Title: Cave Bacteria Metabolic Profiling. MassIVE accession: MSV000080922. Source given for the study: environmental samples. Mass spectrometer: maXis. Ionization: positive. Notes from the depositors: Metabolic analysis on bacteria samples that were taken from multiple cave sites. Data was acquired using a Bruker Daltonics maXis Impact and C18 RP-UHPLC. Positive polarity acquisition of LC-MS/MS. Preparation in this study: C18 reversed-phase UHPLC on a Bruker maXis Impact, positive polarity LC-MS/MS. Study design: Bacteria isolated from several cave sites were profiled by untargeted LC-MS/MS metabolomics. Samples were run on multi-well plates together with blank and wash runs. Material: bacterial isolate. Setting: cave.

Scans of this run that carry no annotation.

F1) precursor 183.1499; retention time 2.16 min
mz,intensity
97.9703,999
98.9664,253
113.9672,229
116.9719,192
118.9419,192
136.0765,141
124.0547,136
138.0281,131
152.0207,128
121.0772,123
141.0454,120
153.0273,119
84.9398,115
118.9584,114

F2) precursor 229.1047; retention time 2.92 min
mz,intensity
181.1009,999
125.0735,509
182.1033,138
153.1046,106
98.0628,30
183.1074,24
126.0766,22
153.0678,22
129.1051,19
84.0848,17
207.0502,15
179.0812,14
110.0715,13
120.0829,13

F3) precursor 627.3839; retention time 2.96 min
mz,intensity
217.1231,999
411.2680,707
197.1327,705
312.1979,677
627.3836,641
318.1721,490
211.1485,418
169.1370,316
183.1530,315
310.2178,237
294.1863,228
244.1341,221
412.2705,198
292.2076,160

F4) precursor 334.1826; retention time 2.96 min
mz,intensity
263.1437,999
244.1346,375
233.1333,250
130.0529,240
147.0792,238
141.1056,236
120.0833,209
143.1207,204
136.0788,161
188.0745,147
264.1465,135
227.1067,120
146.0628,106
110.0732,95

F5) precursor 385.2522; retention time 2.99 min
mz,intensity
127.0898,999
155.0850,772
183.1531,133
215.1430,105
240.1754,63
156.0869,54
128.0922,49
110.0735,47
86.0991,43
268.1712,38
211.1490,33
116.0729,32
231.1747,28
272.1653,26

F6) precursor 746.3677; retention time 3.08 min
mz,intensity
746.3687,999
244.1705,879
682.3682,516
217.1378,503
683.3704,200
259.0791,149
226.1593,137
488.2942,109
245.1728,95
356.1334,81
147.1154,77
475.2084,70
245.1321,63
218.1404,62

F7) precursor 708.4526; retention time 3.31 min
mz,intensity
397.2576,999
213.1310,977
496.3298,872
298.1865,611
197.1349,296
497.3324,249
428.2276,240
296.2065,212
398.2602,210
369.2601,197
199.1149,182
468.3335,165
478.3170,164
312.2025,141

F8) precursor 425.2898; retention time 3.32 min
mz,intensity
211.1516,999
169.1398,913
183.1560,669
197.1355,400
116.0748,294
310.2228,171
215.1462,148
212.1543,110
312.2020,107
184.1590,99
170.1431,95
86.0998,80
425.2892,72
98.0631,57

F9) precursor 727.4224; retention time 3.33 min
mz,intensity
514.3048,999
284.1339,806
397.2213,455
515.3068,249
369.2255,218
186.1303,153
155.0874,144
285.1363,108
398.2246,91
214.1255,75
727.4225,72
256.1373,66
300.1649,61
516.3088,48

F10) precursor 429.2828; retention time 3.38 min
mz,intensity
157.1022,999
183.1551,710
185.0978,578
211.1507,302
169.1380,186
169.1028,179
197.1347,163
141.1061,145
245.1918,134
342.2484,131
298.1839,120
120.0850,119
86.0993,109
184.1580,104

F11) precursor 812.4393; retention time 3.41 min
mz,intensity
286.1844,999
497.2852,703
212.1100,644
211.1496,485
183.1544,332
326.2166,252
230.1195,247
498.2889,237
244.1372,230
229.1590,224
439.2997,210
422.2518,197
812.4429,197
314.1794,181

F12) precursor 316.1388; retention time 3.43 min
mz,intensity
188.0761,999
146.0648,867
130.0692,613
158.0655,487
159.0967,367
160.0810,310
170.0859,307
132.0845,303
170.0657,244
195.0951,234
120.0852,194
225.1084,182
144.0845,157
178.0658,157

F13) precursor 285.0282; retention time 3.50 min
mz,intensity
108.0475,999
92.0522,580
156.0153,520
130.0198,119
93.0558,76
120.0826,73
110.0650,69
109.0496,53
130.0692,50
80.0508,42
184.0768,36
158.0146,33
120.0590,26
132.0202,23

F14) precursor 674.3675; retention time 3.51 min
mz,intensity
527.2944,999
217.1393,821
674.3677,721
430.2404,473
245.1345,437
226.1252,375
120.0843,353
528.2994,322
431.2393,148
470.2509,126
323.1786,118
218.1426,107
211.1484,105
198.1299,97

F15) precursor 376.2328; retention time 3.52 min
mz,intensity
229.1609,999
120.0844,596
183.1540,103
217.1390,85
230.1631,85
121.0876,39
103.0566,39
263.1464,35
245.1343,33
211.1494,27
278.1555,23
376.2292,21
244.1339,18
132.1066,16

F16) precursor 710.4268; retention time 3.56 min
mz,intensity
215.1446,999
710.4261,522
272.1677,486
280.1724,342
326.1803,306
169.1384,301
209.0981,261
496.2905,244
197.1334,235
308.1685,228
199.1135,214
439.2650,214
385.2546,211
155.0866,205

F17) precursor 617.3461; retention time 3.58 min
mz,intensity
183.1541,999
316.1950,991
211.1499,718
155.0861,624
127.0901,283
217.1394,245
284.1471,229
317.1982,133
399.2127,127
219.1395,124
302.1573,123
120.0844,121
184.1574,119
617.3448,99

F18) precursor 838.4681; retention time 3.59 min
mz,intensity
594.3398,999
838.4676,956
365.2281,805
337.2323,711
230.1197,463
595.3441,330
609.3560,321
252.1413,190
183.1545,189
245.1348,172
366.2311,157
338.2346,135
155.0857,123
217.1390,119

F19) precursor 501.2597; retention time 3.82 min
mz,intensity
230.1141,999
229.0981,628
155.0824,415
184.0762,401
183.1497,332
213.0877,313
233.1284,289
337.2228,289
136.0759,257
261.1231,221
217.1343,199
245.1285,192
252.1348,184
183.0930,173

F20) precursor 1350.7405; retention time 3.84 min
mz,intensity
530.2996,999
229.1564,808
531.3027,282
230.1593,148
385.2463,140
550.2884,137
376.2238,135
302.1515,135
607.3152,135
821.4419,117
437.2048,112
155.0801,96
581.3724,85
215.1405,82

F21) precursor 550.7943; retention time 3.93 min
mz,intensity
230.1143,999
183.1503,506
337.2242,364
136.0766,362
155.0821,345
439.2920,241
235.1445,231
365.2182,227
213.0879,180
217.1340,180
211.1449,166
245.1298,144
252.1348,138
263.1398,115

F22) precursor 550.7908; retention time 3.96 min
mz,intensity
230.1124,999
183.1490,423
337.2216,408
136.0754,344
155.0812,334
217.1329,226
365.2171,220
213.0860,209
235.1429,196
245.1261,183
211.1432,181
252.1332,171
439.2887,171
231.1153,118

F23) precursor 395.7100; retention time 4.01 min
mz,intensity
136.0756,999
217.1331,946
245.1279,666
261.1227,538
120.0806,497
155.0815,480
229.1545,442
233.1280,400
302.1497,217
246.1308,164
137.0778,158
290.1498,144
318.1448,137
127.0874,134

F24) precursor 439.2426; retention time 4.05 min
mz,intensity
263.1400,999
437.2346,899
169.1336,783
211.1446,714
296.1952,699
116.0731,682
110.0713,551
86.0968,528
120.0792,450
382.1740,408
134.0689,391
183.1489,382
433.2422,382
374.1900,349

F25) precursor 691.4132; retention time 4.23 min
mz,intensity
244.1290,999
349.2258,142
147.0759,137
120.0841,132
183.1511,108
245.1309,104
169.1342,104
130.0478,95
136.0789,95
229.1554,90
217.1337,88
230.1124,86
227.1029,81
129.1008,79

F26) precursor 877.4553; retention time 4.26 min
mz,intensity
365.2185,999
594.3240,745
230.1145,635
621.3396,510
337.2222,469
595.3272,382
286.1748,351
183.1477,328
211.1416,285
257.1271,241
850.4362,234
213.1605,220
452.1824,215
349.2240,186

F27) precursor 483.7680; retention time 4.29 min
mz,intensity
263.1389,999
197.1288,789
169.1338,730
360.1904,512
215.1380,471
395.2629,449
296.1972,417
188.1431,395
245.1650,302
381.2117,272
409.2056,272
229.1331,231
140.0715,214
132.0807,209

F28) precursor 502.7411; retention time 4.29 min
mz,intensity
120.0803,999
429.2063,955
502.7432,731
407.1959,529
429.7060,440
407.6966,403
480.7283,360
287.1386,350
474.2075,335
420.2013,322
358.6668,299
349.6596,284
380.6801,236
323.6695,224

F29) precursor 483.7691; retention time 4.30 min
mz,intensity
197.1290,999
263.1388,938
169.1334,825
296.1968,806
395.2645,477
360.1913,451
140.0703,326
310.1400,301
409.2073,272
381.2134,259
297.2004,218
264.1404,204
393.2516,200
185.0923,190

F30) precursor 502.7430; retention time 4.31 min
mz,intensity
120.0804,999
407.1939,977
429.2055,946
502.7421,927
407.6966,491
349.6641,405
429.7077,395
323.1658,349
474.2020,315
287.1387,314
371.6730,272
263.1370,265
381.1820,261
420.2007,255
